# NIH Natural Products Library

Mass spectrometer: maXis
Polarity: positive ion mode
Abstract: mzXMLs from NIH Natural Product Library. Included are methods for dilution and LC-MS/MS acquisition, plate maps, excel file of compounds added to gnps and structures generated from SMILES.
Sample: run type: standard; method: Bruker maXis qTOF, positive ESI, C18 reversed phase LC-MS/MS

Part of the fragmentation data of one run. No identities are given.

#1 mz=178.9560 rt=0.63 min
60-100%: 101.0029
25-60%: 102.9972,165.9532
5-25%: 98.9911

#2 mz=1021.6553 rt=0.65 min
60-100%: 943.9857
25-60%: 399.0002,752.6734,878.5063,944.9674,945.0072,945.6099
5-25%: 362.7477,690.1178,815.9459,932.2025

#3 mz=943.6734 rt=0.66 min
60-100%: 533.8401,725.7163,779.6277
25-60%: 279.0201,556.8312
5-25%: 459.4805,754.6405,934.7170

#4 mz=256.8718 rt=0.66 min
60-100%: 101.9529
25-60%: 97.0680,118.9420,122.9452,130.9976,134.0470,134.9565,150.9508,165.9046,217.9311,217.9899

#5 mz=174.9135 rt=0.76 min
60-100%: 106.9931,108.9965,117.0010,118.9660,138.9323,138.9487,148.9476,158.9576
25-60%: 116.9794,156.9639
5-25%: 97.9978,106.1172,160.1190

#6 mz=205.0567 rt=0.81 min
60-100%: 149.3317
25-60%: 144.9907,146.9963,186.9653

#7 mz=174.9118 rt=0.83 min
60-100%: 97.9979,106.9904,116.0016,131.0046,156.9715
25-60%: 124.1644,138.9534,142.8753

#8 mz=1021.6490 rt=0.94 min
60-100%: 943.9889
25-60%: 101.0014,107.9683,132.9893,204.0991,276.0594,452.8942,519.4716,711.3499,737.6306,843.6254,944.2282
5-25%: 517.9214,525.0707,631.9663,945.0195,946.0026,947.4050

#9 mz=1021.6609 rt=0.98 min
60-100%: 943.9976
25-60%: 101.0095,298.8491,383.2298,395.7159,407.7347,422.9036,449.9343,461.0375,481.3851,826.0065,854.7323,872.0071,944.9920,946.0275
5-25%: 291.2903,509.9086,742.7100

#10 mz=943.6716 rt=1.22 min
60-100%: 565.8848,674.7024
25-60%: 192.9475,502.7870,723.6640,820.6655,821.6921
5-25%: 761.2648

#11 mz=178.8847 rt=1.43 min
60-100%: 101.0034
25-60%: 99.2568,104.0625,130.9953

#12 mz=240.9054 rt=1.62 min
60-100%: 143.9811,162.9698
25-60%: 116.9687,134.9798,138.9674,153.0095,164.8963,181.0904,209.1111

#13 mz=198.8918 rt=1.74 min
60-100%: 156.9631
25-60%: 104.1418,114.9498,115.9806,131.9745,138.9612,140.9618,158.9651,192.0089
5-25%: 157.9654

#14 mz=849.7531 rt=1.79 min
60-100%: 807.9967
25-60%: 313.1710,338.9188,361.9824,366.8188,437.1040,604.8547,639.2866,676.0008,809.0192,811.3588
5-25%: 111.9796,193.1964,209.0217,361.7968,576.9605,807.9586,808.9739

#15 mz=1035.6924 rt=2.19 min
60-100%: 943.9935
25-60%: 113.1071,614.8768,683.7595,742.7474,774.7621,797.9285,822.7487,861.7401,894.6436,907.2365,944.9436
5-25%: 760.0524,895.5367,958.3835

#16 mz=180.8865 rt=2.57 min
60-100%: 101.0014
25-60%: 113.6200

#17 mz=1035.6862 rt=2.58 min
60-100%: 664.6957,765.8743,867.8622,943.9540,944.0002
5-25%: 215.9818

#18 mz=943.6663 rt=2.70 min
60-100%: 464.7539,576.7791,614.7089,762.6498
25-60%: 551.3875
5-25%: 855.2145

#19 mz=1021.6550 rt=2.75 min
60-100%: 943.9802
25-60%: 499.8071,512.5866,553.7651,638.7195,741.7670,792.7490,796.2721,944.0325,944.9905
5-25%: 648.8393,716.7009,744.7513,823.9377
0-5%: 503.8956,570.6377,575.8627

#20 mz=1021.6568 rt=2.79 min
60-100%: 944.0025
25-60%: 107.9662,534.7878,730.6359,740.7035,756.4075,760.6722,814.0824,943.9579,944.9811
5-25%: 501.0349,586.8410,602.9180,624.7915,719.8626,725.1160,835.6316,921.9705

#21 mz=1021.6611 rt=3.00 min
60-100%: 943.9880
25-60%: 196.0396,457.1946,550.7986,945.0289,947.0306
5-25%: 587.6948,671.7179,689.8671,702.7971,785.9703,824.7476,944.9824,945.2162,945.9775,949.6232

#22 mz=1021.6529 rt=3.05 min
60-100%: 943.9772
25-60%: 376.8236,456.7945,458.9452,494.7375,583.6631,635.5882,666.6824,703.7522,758.7629,781.4069,788.7407,935.2098,944.9612,945.0251
5-25%: 753.6456,760.6774,814.6104

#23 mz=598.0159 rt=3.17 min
60-100%: 184.0607,454.1020
25-60%: 193.0472,221.0302,252.9851,264.0534,293.8808,307.0622,314.9665,335.3488,349.9668,383.8843,414.0805,424.8456,425.1246,429.8280,450.9267,578.2429

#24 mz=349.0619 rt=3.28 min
60-100%: 98.8765,176.9839,177.9676,188.8723,261.1378,272.9136,279.0235
25-60%: 129.1070,224.8816,271.9281,303.1755,306.9680
5-25%: 284.0729

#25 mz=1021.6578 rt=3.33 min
60-100%: 719.1525,943.9847
25-60%: 315.1606,463.2061,622.0931,685.9050,696.1122,854.0273,865.7697
5-25%: 278.9769,355.3186,797.0176,824.6960,840.0790,843.6999,844.4284,865.8107,945.0532

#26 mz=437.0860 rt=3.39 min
60-100%: 148.1058,158.9298,179.0338,235.9744,245.1327,273.1305,305.3694,324.9196,325.1457,335.1554,335.4068,353.7109
25-60%: 180.9162,318.8778,331.2101,340.2318,396.3886,406.4571

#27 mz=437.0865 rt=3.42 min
60-100%: 109.1066,220.0578,251.9952,255.8822,273.1340,300.0026,316.1013
25-60%: 233.8515,236.0052,258.9266,329.0948,334.7659,348.9994,352.9330,354.3141,386.7637,414.7693,426.8252

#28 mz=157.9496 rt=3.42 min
60-100%: 134.9427
25-60%: 136.9896

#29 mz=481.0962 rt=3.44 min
60-100%: 171.0635,203.0624,243.1114,254.9418,275.9004,313.3857,326.1369,440.1880
25-60%: 194.9038,314.8531,320.8961,328.9248,331.8514,366.2091,391.1713,427.8452,458.9878,479.4911

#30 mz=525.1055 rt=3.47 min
60-100%: 95.0102,138.0583,142.1170,171.0816,192.0306,267.0498,326.0863,350.8715,352.8726,377.3412,396.2813,404.0804,405.0175,446.8652,505.7856,510.8562,515.7803
25-60%: 298.9309

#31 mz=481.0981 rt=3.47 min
60-100%: 130.9268,180.9026,231.8861,242.8723,251.9316,341.8192,352.0580,354.9431,400.9144
25-60%: 200.9012,223.0881,289.0418,357.0949

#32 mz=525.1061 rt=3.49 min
60-100%: 107.9620,127.0280,136.0407,200.9861,267.9192,294.9871,310.8542,323.2286,327.2630,335.1081,442.4631
25-60%: 320.9069,428.8669,439.4790,486.1516,488.0800,489.8889,511.9640

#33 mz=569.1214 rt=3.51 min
60-100%: 152.9479,200.1462,232.9302,240.9411,271.9052,321.9098,323.1644,330.9677,347.8366,401.0825,435.1342,455.3370,485.8931,565.9564
25-60%: 219.0315,330.9279,353.0527,556.0428

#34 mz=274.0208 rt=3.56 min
60-100%: 165.0626,166.0780,167.0657,176.0719,198.0784,221.0778,222.0893,244.0842,251.0764,258.1084,267.1058
25-60%: 130.0730,134.0588,145.8428,153.0761,192.9396,243.0868,246.9845

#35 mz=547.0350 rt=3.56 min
60-100%: 531.1890
25-60%: 264.1008,317.1277,336.0128,501.1560,514.2021,516.1802,517.1693,518.1620,518.2015,532.1917
5-25%: 126.0499,205.0472,248.9496,265.1141,283.0075,348.1600,491.1857

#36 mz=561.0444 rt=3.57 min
60-100%: 333.1198,339.3483,349.0370,373.1898,519.2136,531.2001,532.2190,545.2341,546.2051
25-60%: 223.0768,250.2167,280.1187,331.1890,342.3503,348.1419,383.1404,522.8480,545.1883

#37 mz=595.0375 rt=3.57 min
60-100%: 335.1352
25-60%: 347.1397,350.1642,549.2405
5-25%: 147.0085,153.0638,264.0537,319.1463,320.1414,327.2096,333.1239,334.1272,348.1431,349.1541,351.1678,392.9179,454.1075,577.2222

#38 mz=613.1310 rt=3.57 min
60-100%: 135.0007,160.0410,178.9622,215.9908,227.1379,276.8307,291.0357,352.1375,535.1616,580.2937
25-60%: 293.8982,341.9343,348.1191,377.9340,383.0352,391.0856,432.8874,527.1620

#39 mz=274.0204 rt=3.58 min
60-100%: 115.0515,118.0669,120.0518,147.0542,196.0733,208.0888,220.0768,238.1013,246.0875,251.0849,265.0960,268.0889
25-60%: 117.0569,133.0903,181.0529,239.0974,252.0838,254.8913

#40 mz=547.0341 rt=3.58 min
60-100%: 252.0933,253.0802,264.7137,265.1123,267.1284,290.1229,299.1037,320.1305,368.8615,430.9431,432.1710,501.1831,503.1842,507.2111,515.2166,516.1775,517.1738,531.1891

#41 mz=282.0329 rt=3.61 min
60-100%: 107.0493,165.0693,175.0812,223.0758
25-60%: 152.0619,179.0854,194.0722,195.0769,199.0752,205.0650,207.0790,211.0749,219.0789,222.0659,235.0729,236.0779,248.0811,265.0862

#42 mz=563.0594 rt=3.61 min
60-100%: 520.2074,532.2126
25-60%: 294.1101,309.1348,319.1184,335.1394,521.2136,533.2144,534.2238
5-25%: 295.1168,308.1242,318.1149,320.1276,336.1379,350.1617,489.1682,522.2151,535.2240

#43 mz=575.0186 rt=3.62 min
60-100%: 333.1237
25-60%: 174.0912,207.2644,283.1309,317.1202,319.1468,330.9711,335.1358,336.1452,347.1500,348.1451,349.1459,350.1575,351.7224,378.0261
5-25%: 334.1258,341.1318,573.2328

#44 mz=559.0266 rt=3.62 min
60-100%: 532.2117
25-60%: 294.1072,335.1362,520.2122,534.2227
5-25%: 213.0853,278.1184,308.1275,309.1369,318.1149,319.1220,320.1245,332.1183,334.1368,349.1570,516.1823,518.1852,533.2031

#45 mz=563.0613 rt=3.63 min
60-100%: 335.1377,520.2111,532.2097
25-60%: 319.1186,521.2095,533.2113,534.2224
5-25%: 294.1114,295.1163,309.1347,320.1277,336.1428,349.1549,350.1605,489.1689,516.1777,518.1907,535.2298

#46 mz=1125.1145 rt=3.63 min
60-100%: 563.2540
25-60%: 564.2554
5-25%: 520.2077,532.2125,565.2562
0-5%: 533.2160

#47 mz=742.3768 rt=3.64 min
60-100%: 282.1290
5-25%: 267.1125,283.1316,489.1633,520.2079,521.2141,532.2106,563.2496,564.2486
0-5%: 175.0769,367.1339,490.1787

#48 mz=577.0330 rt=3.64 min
60-100%: 335.1397
25-60%: 319.1365,333.1178,350.1624
5-25%: 279.1390,293.1032,294.1024,320.1376,334.1351,336.1421,337.1464,338.1059,348.1465,349.1520,351.1762,361.0099,550.2242,575.2122

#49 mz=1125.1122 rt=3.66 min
60-100%: 563.2520
25-60%: 564.2581
5-25%: 520.2207,532.2050,533.2148,565.2552
0-5%: 521.2111,534.2145

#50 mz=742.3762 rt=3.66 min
60-100%: 282.1275
5-25%: 175.0763,175.1064,205.0897,221.0952,267.1132,280.1550,283.1293,320.1282,385.1487,489.1619,490.1783,491.1902,520.2094,521.2071,532.2057,563.2489,564.2553

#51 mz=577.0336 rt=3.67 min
60-100%: 335.1388
5-25%: 171.0350,202.1418,235.1223,250.1251,256.8909,270.0344,292.1296,302.0468,316.0128,320.1424,333.1363,333.9361,334.9953,348.0815,351.1471,366.1637,368.1391

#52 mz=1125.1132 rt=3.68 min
60-100%: 563.2540
25-60%: 520.2089,564.2463
5-25%: 107.0458,158.9650,207.1012,226.9546,320.1338,354.7636,498.1523,530.9975,533.1828,565.2610,567.1641,578.9799,644.8443,727.3688,778.0726

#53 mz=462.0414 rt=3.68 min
60-100%: 212.0945,213.0928,240.0799,249.0528,256.8394,257.8515,320.3724,341.2312,399.1236,431.0666,446.1718,448.1583,455.3963
25-60%: 211.0813,212.9011,245.0206,327.8538,337.8864

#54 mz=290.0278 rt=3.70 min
60-100%: 158.1154,174.0712,209.9551,219.1110
25-60%: 106.0658,118.0668,130.9361,160.0760,165.8842,168.0754,168.9590,175.0748,197.0777,222.0551,240.0614,253.0768,263.0937,288.0956

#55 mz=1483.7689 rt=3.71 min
60-100%: 563.2515,564.2592
25-60%: 1269.2919
5-25%: 158.9600,455.0524,475.2646,520.2087,532.2028,533.1967,563.5960,563.6905,565.2651,880.0353,976.7452,1082.2833,1085.0547,1162.9047,1314.7606

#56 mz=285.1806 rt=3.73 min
60-100%: 173.9364,183.0751,213.0842,236.0706
25-60%: 95.0570,95.0880,122.0532,144.0838,159.0454,163.0638,175.0749,176.0696,178.1005,189.0611,191.0850,221.0983,227.0837,229.0945

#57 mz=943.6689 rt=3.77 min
60-100%: 635.4479
25-60%: 134.9981,371.1466,427.1658,447.8465,489.1227,541.4639,545.9283,563.8605,596.8735,609.1356,698.7877,735.7178,788.6453,809.7498,866.5606
5-25%: 302.1470,563.2604

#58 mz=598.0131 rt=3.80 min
60-100%: 264.0512,454.1022,511.1380
25-60%: 156.9440,203.0825,224.0766,236.0848,258.0802,266.0430,284.2777,284.8182,324.0560,352.0887,376.1251,418.9509,427.1092,512.1897,520.1661

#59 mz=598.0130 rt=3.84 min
60-100%: 218.0938,258.0915,411.0888,454.0951,511.1527
25-60%: 127.0170,128.1072,184.0680,184.8297,193.0749,203.0821,249.1096,254.0721,285.0601,323.3326,333.9035,399.8320,426.1020

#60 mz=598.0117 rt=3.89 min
60-100%: 203.0798,254.0752,258.0822,264.0590,411.0957
25-60%: 100.0854,107.9662,129.0572,135.0097,156.0724,198.9345,217.0888,218.1084,272.0810,284.9121,456.0965,511.1577,512.1656

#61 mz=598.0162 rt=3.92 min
60-100%: 139.8604,218.0970,264.0611,454.0843
25-60%: 146.0230,184.0611,233.1277,300.0784,346.9574,383.1010,387.1473,411.0836,426.1059,426.3566,437.7744,456.0878,460.0505,511.1592

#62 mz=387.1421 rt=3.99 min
60-100%: 178.1190
25-60%: 112.9929,122.0729,140.9641,149.0205,159.9905,205.1382,205.9115,243.0713,271.9544,283.1177,290.2109,305.9647,322.0348,361.1614
5-25%: 238.1319,269.2599,274.3062

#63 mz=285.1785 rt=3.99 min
60-100%: 205.1347
25-60%: 130.0676,139.0495,170.0084,234.0586,247.0660,255.1201
5-25%: 154.9878,200.9354,211.0698,222.0700,228.2338,265.0829

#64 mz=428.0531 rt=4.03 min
60-100%: 132.0804
25-60%: 121.0625,215.1081
5-25%: 101.0724,103.0540,105.0700,115.0501,122.0663,129.9791,130.0646,164.9218,171.0662,215.1274,226.9517,272.9235,327.0184,334.8351,396.0245

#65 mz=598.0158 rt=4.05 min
60-100%: 454.0895,511.1594
25-60%: 117.0527,175.0479,184.0631,203.0802,226.9490,258.0214,258.0840,264.0597,301.0725,308.0643,308.3264,327.9408,332.8790,411.0875,427.0934,596.3315

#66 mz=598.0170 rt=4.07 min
60-100%: 511.1563
25-60%: 146.0232,151.0587,184.0568,218.0971,253.0657,258.0904,292.0470,413.0721,454.0860,455.0944,513.1474,514.1694
5-25%: 128.1050,250.0342,254.0946,337.1155,456.0851

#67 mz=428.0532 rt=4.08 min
60-100%: 121.0635,132.0841
25-60%: 116.0654,130.0665,160.9866,215.0741,215.1162,226.0115,243.0623,258.0214,272.0893,300.8965,323.1218,338.1172
5-25%: 199.1060,203.0685,222.1415,252.0556

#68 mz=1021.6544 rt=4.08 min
60-100%: 943.9979
25-60%: 175.0355,218.1931,223.0947,400.9793,472.7348,546.9575,564.8591,689.9780,700.8739,720.9056,752.7678,785.6983,823.1094,848.1587,849.7070,944.5840,944.9738

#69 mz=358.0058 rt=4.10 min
60-100%: 128.0645,185.0593,187.0746,215.0728,284.1292
25-60%: 100.0735,117.1065,129.0716,154.1417,157.0712,159.0429,159.0756,202.0571,203.9116,213.0611,216.0732,216.0990,318.1714

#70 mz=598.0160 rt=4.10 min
60-100%: 454.0914
25-60%: 146.0207,203.0816,217.0882,218.0937,219.1020,240.0802,258.0869,266.0416,272.1089,292.0687,307.0638,375.1107,398.0433,411.0920,424.3780,511.1451,513.1487

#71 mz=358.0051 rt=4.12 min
60-100%: 185.0590,215.0696
25-60%: 157.0687,187.0776,216.0693,284.1289,312.1187
5-25%: 128.0674,129.0687,131.0202,131.0474,133.0674,158.0663,174.0650,186.0628,203.0734,215.1665,285.1313

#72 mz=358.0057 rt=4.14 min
60-100%: 185.0583,215.0699
25-60%: 128.0630,129.0697,157.0635,159.0805,187.0750,203.0672,216.0738,284.1285
5-25%: 100.0772,112.0774,115.0544,158.0715,169.0716,174.0757,186.0667,285.1255

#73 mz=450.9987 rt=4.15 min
60-100%: 174.0551
25-60%: 137.0479,146.0688,147.0470,163.0436,163.0664,343.9982,354.1195,359.2503,448.0703
5-25%: 252.0554,304.0566,311.0511,328.9831,354.0896,355.0865,387.2416,432.0966

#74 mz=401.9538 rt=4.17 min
60-100%: 158.0232,194.8657,198.0654,201.0485,305.0918,312.2810,331.2071
25-60%: 160.0158,215.0762,247.0352,247.0909,269.9301,278.8643,279.9555,291.1409,310.0307,314.9951,348.1080
